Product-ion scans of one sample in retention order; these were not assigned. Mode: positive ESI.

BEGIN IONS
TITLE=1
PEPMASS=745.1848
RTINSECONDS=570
115.077 2
117.092 3
175.134 3
389.255 3
447.293 3
505.337 3
563.383 2
621.423 3
679.471 3
719.496 4
720.002 4
720.496 3
741.500 4
741.997 8
742.501 94
743.003 100
743.504 46
745.184 59
END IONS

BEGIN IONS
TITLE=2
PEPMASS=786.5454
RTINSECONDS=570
117.093 1
175.135 1
389.254 1
447.297 1
505.340 1
563.383 1
621.424 1
679.466 1
737.507 1
786.546 100
END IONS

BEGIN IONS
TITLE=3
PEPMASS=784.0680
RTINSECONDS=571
117.093 76
157.105 47
157.122 33
175.134 54
186.125 71
233.177 39
313.204 39
389.254 99
390.260 27
447.297 100
448.301 24
505.339 79
506.343 27
563.378 91
564.384 27
621.422 90
679.463 72
737.504 56
END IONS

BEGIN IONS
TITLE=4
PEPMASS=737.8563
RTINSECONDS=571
117.093 55
157.123 52
175.133 62
186.125 46
260.242 49
380.249 82
389.252 65
409.270 94
409.773 75
438.291 97
438.795 48
447.296 52
467.312 100
467.809 61
496.334 81
505.337 70
525.352 81
735.503 79
END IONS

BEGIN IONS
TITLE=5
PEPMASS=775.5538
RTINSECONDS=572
99.082 28
115.077 45
117.092 95
157.105 30
157.123 32
175.134 70
186.125 38
233.176 40
313.201 37
331.212 42
389.254 94
447.296 100
448.300 25
505.339 82
563.381 66
621.425 67
679.467 57
737.508 46
END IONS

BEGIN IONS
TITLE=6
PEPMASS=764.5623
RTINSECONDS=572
87.046 33
99.082 25
101.098 11
108.087 65
115.077 48
117.093 100
137.108 22
157.124 52
166.129 11
175.135 82
176.137 9
215.163 7
233.176 32
291.218 11
309.231 9
367.274 11
425.314 10
762.555 7
END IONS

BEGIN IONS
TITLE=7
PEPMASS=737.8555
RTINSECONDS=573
101.061 51
117.094 59
157.104 49
380.248 72
409.269 93
409.772 52
438.292 64
438.795 44
447.297 57
467.311 87
467.812 59
496.335 78
496.836 47
505.341 51
525.355 100
554.373 53
583.398 57
735.510 53
END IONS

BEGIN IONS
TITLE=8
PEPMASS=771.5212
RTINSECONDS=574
115.077 22
117.092 21
157.105 9
157.123 10
175.134 21
233.177 12
331.212 11
387.238 14
389.254 26
445.280 12
447.297 30
503.324 9
505.339 23
563.381 23
621.422 21
679.463 17
737.505 14
771.521 100
END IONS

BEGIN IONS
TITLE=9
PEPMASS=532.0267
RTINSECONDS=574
126.095 6
146.120 13
209.032 8
261.109 8
309.104 6
337.115 11
505.354 9
513.470 7
530.375 7
532.026 100
END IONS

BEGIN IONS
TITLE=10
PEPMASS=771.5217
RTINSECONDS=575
99.082 4
115.077 8
117.092 8
175.134 7
233.177 3
331.210 4
387.240 5
389.253 8
445.279 6
447.296 10
503.320 3
505.340 8
561.365 5
563.382 6
621.421 7
679.465 5
737.510 5
771.521 100
END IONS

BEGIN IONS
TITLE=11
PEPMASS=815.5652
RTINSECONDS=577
117.092 1
157.122 1
175.134 1
313.202 1
389.254 1
447.296 1
496.332 1
505.333 1
563.376 1
621.421 1
679.468 1
786.028 1
786.545 3
787.045 4
787.545 1
796.554 1
813.555 1
815.564 100
END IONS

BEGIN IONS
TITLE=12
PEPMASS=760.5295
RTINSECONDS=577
87.046 100
99.082 25
115.076 45
117.093 69
157.124 36
175.135 58
203.130 35
233.176 23
319.211 21
359.205 33
409.273 25
417.250 58
438.287 23
447.298 24
475.292 38
533.333 36
591.370 25
757.525 37
END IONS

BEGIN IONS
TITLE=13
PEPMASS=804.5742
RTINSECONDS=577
115.075 32
117.092 100
157.123 41
175.134 100
186.126 42
233.176 38
313.200 32
331.212 36
371.243 29
389.252 81
447.294 97
505.337 82
563.382 83
564.385 32
621.423 69
679.468 67
737.506 48
795.555 33
END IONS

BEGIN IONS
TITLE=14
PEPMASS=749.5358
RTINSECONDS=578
87.046 43
99.083 34
108.088 39
115.076 58
117.093 92
137.108 37
157.124 47
166.127 23
175.134 58
184.075 25
195.151 21
233.176 54
447.299 27
679.464 30
745.520 26
745.847 94
746.187 100
746.518 40
END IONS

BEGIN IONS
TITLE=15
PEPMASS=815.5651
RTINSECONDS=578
117.092 1
157.105 1
175.134 1
389.257 1
447.296 1
505.342 1
563.378 1
621.421 1
679.461 1
737.513 1
787.048 1
795.549 1
815.565 100
END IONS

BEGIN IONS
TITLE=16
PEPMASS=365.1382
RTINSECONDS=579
97.102 3
123.083 5
184.890 4
243.102 7
284.297 63
285.303 11
365.136 100
END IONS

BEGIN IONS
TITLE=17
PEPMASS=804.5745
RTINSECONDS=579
115.077 30
117.092 98
157.103 28
157.124 34
175.134 83
186.125 44
233.176 34
313.201 31
331.213 34
389.253 100
447.294 97
448.300 27
505.337 94
563.380 82
621.423 84
679.466 73
737.510 56
795.548 43
END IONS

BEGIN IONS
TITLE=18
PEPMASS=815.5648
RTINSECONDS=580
117.092 1
175.134 1
389.254 1
447.297 1
505.335 1
563.381 1
621.420 1
634.582 1
679.467 1
737.510 1
795.552 1
815.565 100
END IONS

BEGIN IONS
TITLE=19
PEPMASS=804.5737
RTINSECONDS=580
115.077 36
117.092 98
157.105 36
157.123 40
175.134 75
186.125 41
233.175 45
313.200 27
331.210 35
389.253 90
447.294 100
448.298 28
505.338 85
563.380 82
621.422 71
679.464 62
737.507 55
795.550 39
END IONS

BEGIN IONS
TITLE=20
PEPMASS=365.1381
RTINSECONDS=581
95.084 4
109.105 5
134.110 4
243.102 9
284.294 19
365.137 100
END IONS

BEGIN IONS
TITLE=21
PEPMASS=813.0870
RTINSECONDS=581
117.092 64
157.106 40
157.123 41
175.134 69
186.125 54
233.177 44
313.202 29
331.211 34
389.254 70
447.295 100
505.338 91
563.379 78
621.422 82
634.582 58
679.461 63
680.466 29
737.507 74
795.550 44
END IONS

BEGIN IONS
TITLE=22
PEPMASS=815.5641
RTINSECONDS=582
117.092 1
175.134 1
389.254 1
447.295 1
505.338 1
563.379 1
621.421 1
679.465 1
737.508 1
795.549 1
815.565 100
END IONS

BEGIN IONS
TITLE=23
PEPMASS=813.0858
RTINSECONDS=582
115.076 29
117.093 87
157.104 45
157.122 36
175.133 58
186.126 41
233.174 43
313.201 30
389.253 75
447.295 91
505.338 100
563.379 73
621.421 87
622.425 31
634.581 32
679.465 68
737.506 61
795.551 51
END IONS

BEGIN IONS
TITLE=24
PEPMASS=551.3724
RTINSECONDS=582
107.088 1
138.093 4
153.129 1
156.102 2
174.077 2
174.116 2
209.030 1
249.064 1
298.352 2
337.103 2
389.258 1
447.298 2
505.342 1
536.473 2
548.393 1
549.366 2
549.414 3
551.371 100
END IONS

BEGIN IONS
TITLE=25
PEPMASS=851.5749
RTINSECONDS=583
99.084 1
117.094 2
175.134 1
229.104 1
337.105 1
505.339 1
577.368 1
771.521 3
806.556 1
807.051 1
815.563 4
816.062 5
816.567 2
817.075 1
832.521 1
833.032 1
849.592 2
851.575 100
END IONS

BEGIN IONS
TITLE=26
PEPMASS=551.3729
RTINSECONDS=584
138.092 3
156.103 3
157.104 1
174.113 2
232.117 1
249.062 1
365.147 1
372.247 1
389.255 1
409.268 1
447.298 3
503.325 1
505.343 2
536.469 2
548.409 1
549.378 2
549.408 3
551.371 100
END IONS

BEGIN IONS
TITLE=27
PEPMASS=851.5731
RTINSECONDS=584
87.049 1
117.093 1
186.128 1
287.145 3
337.106 2
345.194 2
389.253 1
403.240 1
771.523 1
778.040 1
815.564 5
816.063 4
816.572 5
817.059 1
833.532 1
849.572 2
850.055 2
851.575 100
END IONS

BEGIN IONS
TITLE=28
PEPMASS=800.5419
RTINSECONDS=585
115.076 14
117.092 19
157.122 6
175.133 15
233.175 8
387.238 6
389.253 18
445.279 8
447.295 24
503.323 6
505.337 17
561.362 7
563.381 17
621.420 15
679.464 17
737.504 12
795.548 10
800.540 100
END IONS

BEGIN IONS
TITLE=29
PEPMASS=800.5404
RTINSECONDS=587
115.076 6
117.092 9
175.134 6
233.175 4
313.198 3
331.210 3
389.252 11
445.277 4
447.293 10
503.325 4
505.336 8
561.362 3
563.378 8
621.419 8
679.460 7
737.506 7
795.543 4
800.540 100
END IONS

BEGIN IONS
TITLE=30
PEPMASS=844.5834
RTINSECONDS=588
117.092 3
175.132 2
389.255 1
447.292 2
505.336 1
563.375 1
679.464 1
795.543 1
815.567 6
816.067 6
816.568 4
817.075 2
841.587 6
841.919 8
842.254 6
842.587 5
842.927 2
844.585 100
END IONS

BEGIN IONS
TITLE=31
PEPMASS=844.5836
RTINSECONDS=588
117.091 1
157.125 1
175.134 1
186.124 1
389.254 1
447.297 1
505.338 1
737.496 1
815.562 4
816.064 3
816.565 2
817.062 1
841.582 4
841.916 5
842.250 5
842.580 2
842.915 1
844.584 100
END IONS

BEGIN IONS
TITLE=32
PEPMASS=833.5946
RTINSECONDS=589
99.082 22
115.077 35
117.091 100
157.104 29
157.123 30
175.134 67
186.123 46
233.176 50
331.211 30
389.252 76
447.293 98
505.336 72
506.339 24
563.379 69
621.421 72
679.462 54
737.506 61
795.546 41
END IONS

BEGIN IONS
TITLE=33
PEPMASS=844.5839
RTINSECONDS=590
117.092 1
175.134 1
186.125 1
233.175 1
389.254 1
447.293 1
505.337 1
563.378 1
621.420 1
679.462 1
737.507 1
795.547 1
841.583 1
841.917 2
842.252 1
842.585 1
844.583 100
END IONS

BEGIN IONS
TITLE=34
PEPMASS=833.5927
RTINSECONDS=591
115.076 27
117.092 91
157.104 30
157.123 39
175.134 63
186.125 50
233.175 39
313.200 25
389.252 74
447.294 100
505.335 81
563.377 70
564.380 25
621.422 64
679.461 60
737.506 58
738.507 25
795.549 40
END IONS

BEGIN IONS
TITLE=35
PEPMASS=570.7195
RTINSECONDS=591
123.045 1
140.072 3
158.081 4
176.093 2
313.198 1
337.104 1
365.144 1
389.256 2
409.273 1
411.366 1
445.292 1
447.296 2
505.335 2
552.461 2
554.867 1
563.381 1
568.716 1
570.719 100
END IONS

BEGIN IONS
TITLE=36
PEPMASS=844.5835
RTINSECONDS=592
117.091 1
175.134 1
186.125 1
389.253 1
447.293 1
505.336 1
563.379 1
621.419 1
679.461 1
737.505 1
795.547 1
841.580 1
841.918 2
842.249 1
842.583 1
844.584 100
END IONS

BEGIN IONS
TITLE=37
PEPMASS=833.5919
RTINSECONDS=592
99.081 27
115.076 34
117.092 97
157.104 35
157.122 37
175.134 77
186.125 36
233.175 43
331.210 28
389.253 78
447.294 100
505.336 80
563.378 72
621.422 72
679.462 67
680.461 27
737.505 62
795.547 37
END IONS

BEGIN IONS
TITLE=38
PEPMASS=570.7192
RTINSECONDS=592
117.096 1
140.070 1
156.102 1
157.107 1
158.083 1
175.136 1
209.031 1
313.200 1
331.209 1
337.101 1
380.245 1
389.255 1
409.267 1
447.297 2
505.342 1
552.466 1
563.369 1
570.718 100
END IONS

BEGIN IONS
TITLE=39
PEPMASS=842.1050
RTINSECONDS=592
99.082 30
115.077 35
117.092 67
157.121 31
175.132 67
186.125 45
215.145 29
233.178 30
389.252 82
447.294 100
505.335 90
563.381 73
621.422 80
622.426 31
679.465 74
737.504 61
738.505 29
795.546 45
END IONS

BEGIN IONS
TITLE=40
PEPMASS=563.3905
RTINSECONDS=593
117.091 5
175.133 6
186.125 4
313.200 6
331.211 6
337.105 5
351.224 5
380.249 3
389.254 12
409.268 7
438.286 6
447.295 16
467.310 7
467.811 4
496.325 4
505.336 8
525.350 5
561.414 100
END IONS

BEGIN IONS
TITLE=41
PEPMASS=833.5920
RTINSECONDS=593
99.082 32
115.076 44
117.092 100
157.104 35
157.122 35
175.133 73
186.125 38
233.175 43
331.209 27
389.252 77
447.293 91
505.335 78
563.378 70
621.420 63
679.463 60
737.504 55
795.548 44
830.061 28
END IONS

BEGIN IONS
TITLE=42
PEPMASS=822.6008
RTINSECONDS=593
87.045 29
99.082 31
108.087 68
115.077 45
117.092 100
137.107 23
157.123 45
166.128 10
175.133 91
176.136 10
233.174 45
291.216 16
309.228 12
367.270 14
425.309 12
764.188 15
764.522 14
764.864 15
END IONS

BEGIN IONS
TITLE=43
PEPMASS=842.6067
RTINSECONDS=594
115.077 26
117.092 62
157.105 33
157.122 45
175.134 63
186.124 50
233.175 35
389.253 68
447.293 90
505.335 86
563.379 91
621.420 100
622.426 31
679.464 85
680.461 37
737.504 71
795.547 63
796.551 28
END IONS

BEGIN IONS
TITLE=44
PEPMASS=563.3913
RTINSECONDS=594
117.092 5
175.134 2
313.199 4
331.208 3
351.225 2
371.241 3
380.243 3
389.253 6
409.268 4
438.287 7
438.787 3
447.294 9
467.307 4
496.326 3
496.828 2
505.335 3
525.346 3
561.414 100
END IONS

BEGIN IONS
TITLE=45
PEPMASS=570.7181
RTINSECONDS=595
126.093 1
138.092 5
156.103 4
157.105 1
174.112 1
175.114 1
315.155 1
371.247 1
389.251 1
409.265 1
438.287 1
447.291 1
505.339 1
550.484 2
551.487 1
563.380 1
568.495 7
570.718 100
END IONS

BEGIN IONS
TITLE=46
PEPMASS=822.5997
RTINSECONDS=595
87.045 28
99.082 25
101.097 10
108.087 83
115.076 55
117.092 97
137.108 40
157.123 52
159.137 10
166.128 13
175.133 100
176.137 10
233.176 44
291.217 14
367.268 16
764.187 18
764.529 27
764.857 15
END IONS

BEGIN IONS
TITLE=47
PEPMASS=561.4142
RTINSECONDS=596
117.091 9
157.106 6
175.135 12
313.199 8
331.213 11
337.109 6
371.239 7
380.248 8
387.236 6
389.251 21
409.266 15
438.289 9
445.281 6
447.293 17
467.311 10
496.332 8
505.334 9
561.415 100
END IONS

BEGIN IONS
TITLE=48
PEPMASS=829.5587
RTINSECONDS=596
99.081 6
115.076 13
117.092 25
157.123 8
175.133 18
186.124 8
233.175 11
389.252 22
447.293 25
503.321 7
505.335 20
563.377 20
621.419 18
679.460 19
680.463 6
737.500 16
795.545 11
829.558 100
END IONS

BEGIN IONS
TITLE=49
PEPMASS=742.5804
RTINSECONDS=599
117.093 14
149.046 12
175.133 14
225.045 8
239.096 7
250.254 13
262.254 100
263.256 21
280.264 17
281.051 17
299.062 35
300.063 12
300.289 8
359.030 19
415.037 8
544.510 22
545.515 12
562.520 23
END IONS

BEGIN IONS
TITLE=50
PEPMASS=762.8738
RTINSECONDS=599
117.091 30
175.132 35
351.223 57
389.253 37
409.269 72
438.287 68
438.791 45
447.294 60
467.311 100
467.814 55
496.336 45
496.839 33
505.338 36
525.351 62
525.849 38
554.374 32
563.376 32
737.506 52
END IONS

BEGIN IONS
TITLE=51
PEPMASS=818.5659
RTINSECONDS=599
87.046 77
99.082 30
108.086 32
115.076 53
117.091 60
157.122 56
175.133 45
233.178 44
417.248 20
475.284 34
533.332 26
764.192 69
764.522 100
764.858 61
765.190 40
815.047 23
815.548 55
816.056 32
END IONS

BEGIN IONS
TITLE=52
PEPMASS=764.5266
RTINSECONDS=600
117.091 1
175.135 1
409.264 2
409.770 1
438.288 2
447.294 2
467.307 2
467.813 1
496.330 1
496.827 1
505.336 1
525.351 1
554.369 1
554.873 2
583.393 1
679.459 1
737.499 1
764.525 100
END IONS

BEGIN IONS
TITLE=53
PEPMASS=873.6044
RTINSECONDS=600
117.092 1
157.104 1
157.123 1
175.133 1
389.255 1
447.292 1
505.339 1
563.373 2
621.422 1
679.460 1
737.500 1
795.539 1
844.578 5
845.080 4
845.589 2
853.593 1
854.564 1
873.602 100
END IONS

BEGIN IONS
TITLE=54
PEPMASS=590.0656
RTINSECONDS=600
123.080 1
157.101 1
157.122 1
315.216 1
331.201 1
365.134 1
389.250 2
409.266 2
409.778 1
447.302 1
448.303 2
496.325 1
505.339 2
551.065 1
563.377 1
587.437 2
588.467 1
590.066 100
END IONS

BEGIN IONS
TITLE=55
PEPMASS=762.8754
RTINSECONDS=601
186.126 49
233.176 39
380.246 39
409.267 71
409.770 38
438.289 85
447.293 48
467.308 100
467.814 40
496.331 60
496.833 56
505.333 48
525.350 89
525.851 46
554.370 58
612.412 41
679.459 54
737.503 85
END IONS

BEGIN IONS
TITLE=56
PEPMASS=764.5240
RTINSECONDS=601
117.091 2
175.133 1
380.245 1
389.250 1
409.269 1
409.765 1
438.287 2
438.790 1
447.293 1
467.309 2
467.810 1
496.329 2
505.334 1
525.348 2
554.372 2
679.462 1
737.499 1
764.524 100
END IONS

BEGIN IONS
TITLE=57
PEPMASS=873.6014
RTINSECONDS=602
117.092 1
157.122 1
175.135 1
186.125 1
389.251 1
447.294 2
505.332 1
563.375 1
621.416 2
679.462 1
680.458 1
737.504 1
795.545 1
844.582 1
845.076 1
845.583 1
853.583 1
873.602 100
END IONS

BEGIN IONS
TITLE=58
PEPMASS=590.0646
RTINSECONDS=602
175.130 1
365.142 1
380.248 1
389.249 2
409.268 1
438.287 1
447.290 1
467.305 1
505.339 2
563.384 1
564.375 1
587.487 1
588.510 1
590.065 100
END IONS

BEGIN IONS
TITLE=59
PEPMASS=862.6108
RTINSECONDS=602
99.081 30
115.075 46
117.092 100
157.122 53
175.133 91
186.124 48
233.174 38
389.252 86
447.291 76
505.335 76
563.377 86
621.417 81
679.460 71
680.461 36
737.504 56
795.544 43
853.589 33
859.075 27
END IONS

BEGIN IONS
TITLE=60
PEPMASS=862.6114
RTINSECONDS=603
115.076 36
117.092 100
157.103 39
157.122 43
175.134 70
186.124 47
233.175 39
331.210 39
389.251 81
447.293 89
505.336 100
563.379 90
621.417 80
679.461 65
737.503 63
795.543 48
853.590 33
859.076 33
END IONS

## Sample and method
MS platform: maXis
Study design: Test of swab sampling for the International Space Station project. Swabs were loaded at different dose levels and compared with transfer controls, plate blanks and pooled QC samples.
Sample: material: swab
Project: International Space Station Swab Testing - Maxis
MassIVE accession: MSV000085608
